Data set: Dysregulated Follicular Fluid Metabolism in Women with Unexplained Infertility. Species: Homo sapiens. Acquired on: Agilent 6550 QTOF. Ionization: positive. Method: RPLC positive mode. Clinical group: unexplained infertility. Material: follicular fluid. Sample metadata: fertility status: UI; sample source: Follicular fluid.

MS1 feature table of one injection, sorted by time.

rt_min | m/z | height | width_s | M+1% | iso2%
4.40 | 249.1523 | 8.6e3 | 17 | - | -
4.40 | 215.1222 | 7.1e3 | 41 | - | -
4.40 | 229.1007 | 5.6e3 | 42 | - | -
4.40 | 224.1247 | 5.1e3 | 15 | - | -
4.40 | 125.0578 | 3.4e3 | 62 | - | -
4.40 | 127.0732 | 3.1e3 | 98 | - | -
4.40 | 168.0627 | 2.6e3 | 46 | - | -
4.40 | 151.0358 | 2.1e3 | 176 | - | -
4.40 | 277.1003 | 1.9e3 | 26 | - | -
4.40 | 113.1047 | 1.8e3 | 89 | - | -
4.40 | 216.1220 | 1.6e3 | 46 | - | -
4.40 | 222.1101 | 1.5e3 | 71 | - | -
4.40 | 161.0608 | 1.3e3 | 30 | - | -
4.40 | 315.1743 | 1.2e3 | 45 | - | -
4.40 | 306.1852 | 1.2e3 | 26 | - | -
4.47 | 316.1710 | 5.1e3 | 26 | - | -
4.47 | 256.1711 | 4.1e3 | 37 | - | -
4.47 | 237.1442 | 3.1e3 | 33 | - | -
4.47 | 112.0802 | 2.3e3 | 68 | - | -
4.47 | 213.1074 | 2.2e3 | 74 | - | -
4.47 | 287.1568 | 1.9e3 | 17 | - | -
4.47 | 183.1089 | 1.9e3 | 25 | - | -
4.47 | 251.0865 | 1.6e3 | 66 | - | -
4.47 | 235.0681 | 1.5e3 | 15 | - | -
4.47 | 276.2125 | 1.5e3 | 22 | - | -
4.53 | 222.0282 | 1.4e4 | 29 | 13 | 32
4.53 | 181.0828 | 8.4e3 | 43 | 14 | -
4.53 | 180.0180 | 7.5e3 | 29 | - | -
4.53 | 206.1141 | 7.5e3 | 29 | - | -
4.53 | 339.2339 | 6.7e3 | 22 | 22 | -
4.53 | 351.2803 | 3.8e3 | 37 | - | -
4.53 | 182.0150 | 2.7e3 | 26 | - | -
4.53 | 147.0888 | 2.6e3 | 28 | - | -
4.53 | 193.0814 | 2.4e3 | 58 | - | -
4.53 | 279.1176 | 2.0e3 | 44 | - | -
4.53 | 404.2207 | 1.8e3 | 29 | - | -
4.53 | 321.1455 | 1.8e3 | 41 | - | -
4.53 | 178.0375 | 1.6e3 | 26 | - | -
4.58 | 116.1045 | 1.0e4 | 36 | - | -
4.58 | 163.1191 | 8.9e3 | 44 | - | -
4.58 | 222.0642 | 6.3e3 | 22 | - | -
4.58 | 125.0940 | 5.6e3 | 34 | - | -
4.58 | 274.1604 | 4.8e3 | 39 | - | -
4.58 | 291.1911 | 4.3e3 | 36 | 20 | -
4.58 | 240.0754 | 3.6e3 | 19 | - | -
4.58 | 335.1472 | 3.3e3 | 25 | - | -
4.58 | 132.0788 | 2.8e3 | 40 | - | -
4.58 | 286.1607 | 2.4e3 | 44 | - | -
4.58 | 276.1752 | 2.0e3 | 29 | - | -
4.58 | 195.0536 | 1.8e3 | 43 | - | -
4.58 | 204.1028 | 1.8e3 | 25 | - | -
4.58 | 142.0775 | 1.7e3 | 36 | - | -
4.58 | 255.1173 | 1.7e3 | 75 | - | -
4.58 | 201.1204 | 1.6e3 | 23 | - | -
4.65 | 251.1715 | 1.8e4 | 30 | 15 | -
4.65 | 213.1434 | 1.1e4 | 32 | 14 | -
4.65 | 223.1490 | 8.8e3 | 19 | - | -
4.65 | 118.1204 | 7.1e3 | 22 | - | -
4.65 | 274.1921 | 2.9e3 | 33 | - | -
4.65 | 223.0930 | 2.5e3 | 84 | - | -
4.65 | 283.1502 | 1.9e3 | 65 | - | -
4.71 | 317.1594 | 7.8e3 | 33 | - | -
4.71 | 404.2580 | 5.6e3 | 64 | - | -
4.71 | 257.1591 | 5.5e3 | 22 | - | -
4.71 | 244.1146 | 3.8e3 | 33 | - | -
4.71 | 106.0653 | 1.8e3 | 74 | - | -
4.78 | 338.1461 | 1.7e4 | 29 | 23 | -
4.78 | 206.0695 | 1.3e4 | 18 | - | -
4.78 | 165.0079 | 8.2e3 | 18 | - | -
4.78 | 163.0299 | 7.1e3 | 22 | - | -
4.78 | 273.1558 | 7.0e3 | 22 | - | -
4.78 | 189.0429 | 7.0e3 | 18 | - | -
4.78 | 211.1312 | 5.6e3 | 52 | - | -
4.78 | 137.1038 | 5.5e3 | 15 | - | -
4.78 | 165.0440 | 4.8e3 | 22 | - | -
4.78 | 243.1168 | 4.4e3 | 63 | - | -
4.78 | 295.1485 | 4.4e3 | 64 | - | -
4.78 | 175.0934 | 4.1e3 | 22 | - | -
4.78 | 282.1864 | 3.3e3 | 19 | - | -
4.78 | 460.2114 | 3.1e3 | 14 | - | -
4.78 | 167.0053 | 3.0e3 | 14 | - | -
4.78 | 166.0393 | 2.8e3 | 22 | - | -
4.78 | 151.0315 | 2.6e3 | 22 | - | -
4.78 | 249.1069 | 2.3e3 | 69 | - | -
4.78 | 263.1565 | 2.3e3 | 33 | - | -
4.78 | 171.1121 | 1.8e3 | 75 | - | -
4.78 | 141.0078 | 1.7e3 | 22 | - | -
4.83 | 206.1717 | 7.7e3 | 18 | - | -
4.83 | 195.1175 | 5.2e3 | 50 | - | -
4.83 | 217.1324 | 5.0e3 | 26 | - | -
4.83 | 106.0842 | 4.9e3 | 18 | - | -
4.83 | 327.1888 | 4.6e3 | 36 | - | -
4.83 | 212.1613 | 3.7e3 | 29 | - | -
4.83 | 280.1510 | 3.1e3 | 25 | - | -
4.83 | 158.0622 | 3.1e3 | 29 | - | -
4.83 | 191.0394 | 1.9e3 | 22 | - | -
4.83 | 266.1359 | 1.6e3 | 18 | - | -
4.83 | 366.7152 | 1.2e3 | 33 | - | -
4.83 | 381.2181 | 1.1e3 | 33 | - | -
4.89 | 288.1759 | 1.6e4 | 28 | - | -
4.89 | 344.2019 | 1.4e4 | 21 | 36 | -
4.89 | 346.1734 | 1.0e4 | 25 | - | -
4.89 | 108.0793 | 1.0e4 | 151 | - | -
4.89 | 109.0635 | 8.2e3 | 99 | - | -
4.89 | 273.0923 | 7.5e3 | 18 | - | -
4.89 | 358.2039 | 7.1e3 | 14 | - | -
4.89 | 363.1578 | 7.0e3 | 21 | - | -
4.89 | 135.1142 | 6.8e3 | 53 | - | -
4.89 | 298.2170 | 5.6e3 | 49 | - | -
4.89 | 270.1858 | 5.3e3 | 36 | - | -
4.89 | 153.1248 | 4.9e3 | 119 | - | -
4.89 | 297.1644 | 3.5e3 | 33 | - | -
4.89 | 187.1087 | 3.0e3 | 49 | - | -
4.89 | 192.1006 | 2.8e3 | 73 | - | -
4.89 | 336.2325 | 2.7e3 | 25 | - | -
4.89 | 325.1580 | 2.5e3 | 44 | - | -
4.89 | 320.2375 | 2.5e3 | 32 | - | -
4.89 | 309.1756 | 2.4e3 | 25 | - | -
4.89 | 196.0951 | 2.3e3 | 14 | - | -
4.89 | 323.1427 | 1.9e3 | 29 | - | -
4.89 | 348.1935 | 1.8e3 | 21 | - | -
4.95 | 365.2246 | 8.8e3 | 48 | 26 | -
4.95 | 302.1108 | 8.5e3 | 25 | - | -
4.95 | 348.2325 | 8.2e3 | 36 | - | -
4.95 | 167.1122 | 7.5e3 | 21 | - | -
4.95 | 320.2012 | 4.9e3 | 32 | - | -
4.95 | 347.1691 | 4.2e3 | 35 | - | -
4.95 | 225.1464 | 4.1e3 | 60 | - | -
4.95 | 274.0816 | 4.0e3 | 25 | - | -
4.95 | 148.1100 | 3.8e3 | 21 | - | -
4.95 | 131.0486 | 3.6e3 | 84 | - | -
4.95 | 389.1739 | 3.0e3 | 17 | - | -
4.95 | 210.1396 | 3.0e3 | 25 | - | -
4.95 | 279.0349 | 2.7e3 | 17 | - | -
4.95 | 174.1455 | 2.4e3 | 21 | - | -
4.95 | 171.0946 | 2.3e3 | 17 | - | -
4.95 | 353.1891 | 2.1e3 | 39 | - | -
4.95 | 200.1249 | 1.8e3 | 22 | - | -
5.02 | 165.0865 | 1.4e4 | 25 | - | -
5.02 | 244.2225 | 7.3e3 | 21 | - | -
5.02 | 216.1557 | 4.2e3 | 25 | - | -
5.02 | 374.2143 | 3.7e3 | 31 | - | -
5.02 | 156.1353 | 3.6e3 | 29 | - | -
5.02 | 244.1504 | 3.3e3 | 25 | - | -
5.02 | 321.1245 | 3.2e3 | 17 | - | -
5.02 | 214.1403 | 2.2e3 | 22 | - | -
5.02 | 219.1037 | 2.0e3 | 21 | - | -
5.02 | 293.1322 | 2.0e3 | 54 | - | -
5.02 | 150.0893 | 2.0e3 | 89 | - | -
5.02 | 225.1072 | 2.0e3 | 28 | - | -
5.02 | 164.1061 | 1.7e3 | 66 | - | -
5.02 | 337.1567 | 1.4e3 | 36 | - | -
5.07 | 169.1301 | 1.3e4 | 18 | - | -
5.07 | 133.0836 | 1.0e4 | 32 | - | -
5.07 | 182.1150 | 8.9e3 | 25 | - | -
5.07 | 142.1201 | 7.7e3 | 22 | - | -
5.07 | 177.0513 | 7.5e3 | 18 | - | -
5.07 | 284.1452 | 6.5e3 | 22 | - | -
5.07 | 199.1529 | 5.1e3 | 28 | - | -
5.07 | 374.2479 | 5.0e3 | 42 | - | -
5.07 | 152.1050 | 4.8e3 | 28 | - | -
5.07 | 161.0612 | 4.4e3 | 15 | - | -
5.07 | 178.0833 | 3.8e3 | 18 | - | -
5.07 | 131.0673 | 3.4e3 | 68 | - | -
5.07 | 321.1659 | 3.4e3 | 57 | - | -
5.07 | 103.0735 | 2.8e3 | 63 | - | -
5.07 | 249.0856 | 2.7e3 | 15 | - | -
5.07 | 326.1919 | 2.4e3 | 14 | - | -
5.07 | 427.2271 | 2.0e3 | 57 | - | -
5.07 | 157.1306 | 2.0e3 | 28 | - | -
5.07 | 420.2519 | 1.7e3 | 18 | - | -
5.13 | 149.0205 | 1.2e4 | 28 | - | -
5.13 | 223.1292 | 1.1e4 | 70 | - | -
5.13 | 146.1151 | 8.0e3 | 18 | - | -
5.13 | 287.1034 | 7.6e3 | 25 | - | -
5.13 | 151.1453 | 7.6e3 | 31 | - | -
5.13 | 245.0750 | 6.6e3 | 32 | - | -
5.13 | 257.1301 | 5.3e3 | 28 | - | -
5.13 | 248.2082 | 5.1e3 | 32 | - | -
5.13 | 284.2006 | 5.1e3 | 39 | - | -
5.13 | 312.2326 | 4.8e3 | 21 | - | -
5.13 | 359.2137 | 4.7e3 | 17 | - | -
5.13 | 206.0652 | 4.6e3 | 14 | - | -
5.13 | 336.1371 | 4.2e3 | 21 | - | -
5.13 | 288.1415 | 3.6e3 | 38 | - | -
5.13 | 310.1228 | 3.3e3 | 21 | - | -
5.13 | 222.1422 | 3.1e3 | 21 | - | -
5.13 | 144.1356 | 3.1e3 | 50 | - | -
5.13 | 147.0981 | 3.0e3 | 39 | - | -
5.13 | 160.1120 | 2.4e3 | 14 | - | -
5.13 | 271.1119 | 2.3e3 | 41 | - | -
5.13 | 397.3002 | 2.0e3 | 18 | - | -
5.13 | 341.1899 | 1.9e3 | 18 | - | -
5.13 | 137.0214 | 1.9e3 | 215 | - | -
5.19 | 139.0727 | 8.4e3 | 52 | - | -
5.19 | 268.1508 | 8.1e3 | 46 | - | -
5.19 | 220.1422 | 7.8e3 | 21 | - | -
5.19 | 155.1040 | 7.0e3 | 61 | - | -
5.19 | 490.2582 | 6.3e3 | 24 | - | -
5.19 | 365.1885 | 5.7e3 | 35 | - | -
